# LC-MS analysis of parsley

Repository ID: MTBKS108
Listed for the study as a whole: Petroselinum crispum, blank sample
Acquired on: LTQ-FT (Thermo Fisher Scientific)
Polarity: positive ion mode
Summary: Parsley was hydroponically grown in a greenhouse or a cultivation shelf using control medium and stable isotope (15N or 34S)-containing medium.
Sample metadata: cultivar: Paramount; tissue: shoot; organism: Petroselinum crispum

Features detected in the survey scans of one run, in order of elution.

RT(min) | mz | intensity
11.45 | 1016.5504 | 7.4e4
11.45 | 462.7659 | 7.4e4
11.45 | 448.7410 | 7.2e4
11.45 | 425.3007 | 7.1e4
11.45 | 863.6021 | 5.5e4
11.45 | 561.6343 | 4.9e4
11.45 | 957.1274 | 4.8e4
11.45 | 832.5802 | 4.6e4
11.45 | 745.5420 | 4.3e4
11.45 | 738.6592 | 4.1e4
11.45 | 444.7944 | 4.0e4
11.45 | 746.6934 | 4.0e4
11.45 | 661.6843 | 3.9e4
11.45 | 745.6475 | 3.8e4
11.45 | 450.2235 | 3.6e4
11.49 | 778.6417 | 1.2e5
11.49 | 870.5461 | 1.1e5
11.49 | 532.7028 | 1.0e5
11.49 | 618.6620 | 9.9e4
11.49 | 512.7823 | 9.1e4
11.49 | 534.7001 | 8.2e4
11.49 | 868.5493 | 8.2e4
11.49 | 670.6713 | 8.1e4
11.49 | 946.5655 | 7.5e4
11.49 | 258.8995 | 7.1e4
11.49 | 754.6304 | 6.4e4
11.49 | 952.5112 | 6.4e4
11.49 | 836.5977 | 6.4e4
11.49 | 208.8832 | 6.0e4
11.49 | 1129.4053 | 5.9e4
11.49 | 1348.9181 | 5.6e4
11.49 | 1005.5192 | 5.5e4
11.49 | 274.8734 | 5.5e4
11.49 | 364.7796 | 5.2e4
11.49 | 368.5994 | 5.1e4
11.49 | 706.6393 | 4.6e4
11.49 | 792.5975 | 4.6e4
11.49 | 280.8185 | 4.6e4
11.49 | 749.6226 | 4.4e4
11.49 | 704.6192 | 4.1e4
